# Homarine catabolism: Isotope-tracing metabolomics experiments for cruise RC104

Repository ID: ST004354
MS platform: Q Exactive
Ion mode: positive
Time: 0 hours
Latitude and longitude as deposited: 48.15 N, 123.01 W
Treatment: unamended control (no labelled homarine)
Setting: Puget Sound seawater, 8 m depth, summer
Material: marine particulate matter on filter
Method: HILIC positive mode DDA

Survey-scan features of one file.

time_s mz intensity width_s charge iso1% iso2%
87 479.2995 1.4e4 14 - - -
87 367.2687 1.2e4 15 - - -
87 324.2014 8.7e3 20 - - -
87 411.1655 8.1e3 6 - - -
87 310.2302 8.0e3 18 - - -
89 318.2424 7.3e3 9 - - -
89 111.0394 6.4e3 12 - - -
90 336.2529 3.2e4 18 - - -
90 301.2159 2.9e4 22 - - -
90 269.2109 1.8e4 25 - - -
90 321.2421 1.3e4 21 - - -
90 334.2374 1.1e4 22 - - -
90 308.2217 1.1e4 18 - - -
90 421.2573 1.1e4 16 - - -
90 314.2686 1.0e4 15 - - -
90 88.1126 6.1e3 66 - - -
92 317.2108 3.4e4 28 1 29 -
92 354.2634 3.1e4 24 - - -
92 177.0545 2.7e4 30 - - -
92 378.2635 2.5e4 21 1 27 -
92 324.2378 2.0e4 25 - - -
92 586.3067 1.9e4 27 - - -
92 333.2058 1.7e4 27 - - -
92 357.2031 1.6e4 25 - - -
92 338.2685 1.5e4 11 - - -
92 338.1957 1.5e4 13 - - -
92 364.1962 1.3e4 37 - - -
92 277.1796 1.2e4 20 - - -
92 190.0498 1.2e4 42 - - -
92 339.2528 1.2e4 23 - - -
92 348.1683 1.2e4 10 - - -
92 296.2428 1.1e4 16 - - -
92 356.2791 1.0e4 29 - - -
92 255.1741 1.0e4 12 - - -
92 422.2897 1.0e4 16 - - -
92 290.2112 9.9e3 13 - - -
92 398.1816 8.7e3 9 - - -
92 335.2213 8.6e3 24 - - -
92 307.0962 8.1e3 24 - - -
92 191.1640 7.5e3 25 - - -
92 312.2166 6.4e3 12 - - -
92 406.2221 6.3e3 21 - - -
93 309.2268 4.1e4 30 - - -
93 326.2534 3.8e4 30 1 15 39
93 315.1953 3.5e4 24 1 19 -
93 392.1911 3.5e4 36 - - -
93 289.1795 3.3e4 25 - - -
93 119.0857 2.2e4 40 - - -
93 263.1640 2.1e4 24 - - -
93 394.2585 2.0e4 29 - - -
93 249.1847 1.9e4 19 - - -
93 325.2368 1.9e4 24 - - -
93 358.2584 1.3e4 21 - - -
93 370.2948 1.3e4 24 - - -
93 268.2116 1.2e4 16 - - -
93 307.2264 1.1e4 23 - - -
93 295.1901 1.0e4 23 - - -
93 145.1011 8.5e3 21 - - -
93 353.1237 8.3e3 9 - - -
93 390.2271 8.2e3 18 - - -
93 252.1885 7.7e3 9 - - -
93 354.2118 7.6e3 14 - - -
93 127.1118 7.5e3 12 - - -
93 348.2165 7.3e3 15 - - -
93 337.2369 6.2e3 13 - - -
93 213.0942 5.8e3 12 - - -
95 291.1952 2.0e4 27 - - -
95 316.2115 1.9e4 46 - - -
95 271.1689 1.7e4 22 - - -
95 376.2479 1.6e4 25 - - -
95 366.2271 1.5e4 33 - - -
95 105.0702 1.5e4 52 - - -
95 249.1483 1.2e4 36 - - -
95 287.1641 1.1e4 29 - - -
95 251.2003 1.0e4 26 - - -
95 310.1856 8.1e3 19 - - -
95 209.1535 7.6e3 42 - - -
95 193.0947 6.6e3 12 - - -
95 253.1796 6.5e3 13 - - -
95 376.2116 6.4e3 13 - - -
95 396.2378 5.8e3 12 - - -
96 247.1690 3.5e4 21 1 19 25
96 300.2166 1.8e4 19 - - -
96 331.1902 1.6e4 35 - - -
96 265.1797 1.5e4 24 - - -
96 310.2373 1.2e4 19 - - -
96 512.2369 8.3e3 9 - - -
96 101.0601 7.7e3 10 - - -
96 234.1334 7.5e3 18 - - -
96 355.2669 7.1e3 9 - - -
96 143.0855 6.8e3 15 - - -
96 380.2428 6.4e3 26 - - -
96 356.2428 5.8e3 15 - - -
98 330.2635 2.0e4 27 - - -
98 344.2428 1.7e4 40 - - -
98 307.1902 1.6e4 27 - - -
98 267.1953 1.3e4 27 - - -
98 259.1690 1.3e4 37 - - -
98 245.1534 1.2e4 22 - - -
98 195.1379 8.7e3 13 - - -
98 237.1847 8.7e3 20 - - -
98 373.1984 8.2e3 18 - - -
98 327.1410 7.8e3 7 - - -
98 378.2273 7.6e3 21 - - -
98 398.2745 7.5e3 10 - - -
98 290.1828 7.0e3 17 - - -
98 207.1590 6.6e3 6 - - -
98 362.1959 6.5e3 10 - - -
98 380.2063 5.8e3 10 - - -
99 326.2322 3.5e4 21 1 21 -
99 370.2068 3.0e4 27 - - -
99 164.1362 2.3e4 26 - - -
99 293.2108 2.1e4 24 - - -
99 217.1069 2.0e4 27 - - -
99 298.2010 1.8e4 16 - - -
99 113.0599 1.4e4 30 - - -
99 349.2007 1.3e4 33 - - -
99 117.0701 1.2e4 29 - - -
99 350.2321 1.1e4 30 - - -
99 255.1588 1.1e4 31 - - -
99 552.3011 9.6e3 24 - - -
99 315.1586 8.5e3 21 - - -
99 159.1167 7.6e3 22 - - -
99 237.1484 7.5e3 9 - - -
101 368.2428 3.1e4 27 1 25 -
101 223.0964 2.3e4 36 - - -
101 229.1069 2.2e4 24 - - -
101 302.2322 2.0e4 19 - - -
101 412.2690 1.7e4 33 - - -
101 340.2115 1.5e4 36 - - -
101 408.2224 1.3e4 53 - - -
101 524.2701 1.3e4 32 - - -
101 211.0964 1.2e4 29 - - -
101 135.0804 1.2e4 46 - - -
101 133.1012 1.1e4 45 - - -
101 149.0597 1.1e4 28 - - -
101 305.1746 1.1e4 32 - - -
101 298.1856 1.1e4 24 - - -
101 179.1066 9.6e3 43 - - -
101 288.2166 9.5e3 26 - - -
101 392.2427 9.1e3 33 - - -
101 317.1744 8.9e3 29 - - -
101 175.1117 8.7e3 39 - - -
101 231.1378 8.5e3 27 - - -
101 380.1911 8.2e3 19 - - -
101 199.1692 8.2e3 26 - - -
101 396.2225 8.0e3 27 - - -
101 147.1168 7.8e3 22 - - -
101 169.0858 7.7e3 25 - - -
101 183.1379 7.6e3 21 - - -
101 208.1542 7.4e3 17 - - -
102 396.2741 3.9e4 24 1 20 -
102 460.2754 2.0e4 24 - - -
102 388.2537 1.8e4 27 - - -
102 177.1273 1.7e4 25 - - -
102 410.2533 1.5e4 31 - - -
102 267.1588 1.3e4 33 - - -
102 149.1172 1.2e4 22 - - -
102 131.0855 1.2e4 33 - - -
102 364.2115 1.0e4 42 - - -
102 468.2107 1.0e4 12 - - -
102 147.0803 9.2e3 42 - - -
102 163.0752 9.1e3 30 - - -
102 478.2282 9.1e3 19 - - -
102 352.2115 9.0e3 34 - - -
102 205.1222 8.7e3 21 - - -
102 426.2480 8.4e3 37 - - -
102 221.1535 8.2e3 19 - - -
102 408.2382 8.0e3 35 - - -
102 348.2013 7.8e3 28 - - -
102 261.1483 7.3e3 21 - - -
102 432.2801 7.2e3 21 - - -
104 91.0547 3.4e4 55 - - -
104 384.2377 2.4e4 26 - - -
104 416.2487 1.3e4 27 - - -
104 197.1172 1.3e4 30 - - -
104 229.1433 1.3e4 28 - - -
104 376.3054 1.3e4 22 - - -
104 436.2174 1.1e4 36 - - -
104 225.1484 9.3e3 15 - - -
104 309.2057 9.2e3 24 - - -
104 129.0699 8.6e3 26 - - -
104 281.1381 8.4e3 39 - - -
104 365.1955 8.2e3 12 - - -
104 216.1957 7.8e3 21 - - -
104 135.1168 7.7e3 26 - - -
104 328.2115 7.6e3 19 - - -
105 311.2213 2.8e4 23 - - -
105 294.1908 1.4e4 24 - - -
105 330.2271 1.3e4 28 - - -
105 424.1844 1.2e4 12 - - -
105 274.2010 1.0e4 31 - - -
105 429.2245 1.0e4 13 - - -
105 340.1962 9.9e3 36 - - -
105 215.0888 9.6e3 12 - - -
105 356.1911 8.5e3 9 - - -
105 241.1431 8.0e3 10 - - -
105 191.1066 7.8e3 29 - - -
107 366.2120 3.5e4 14 - - -
107 372.2225 2.5e4 21 - - -
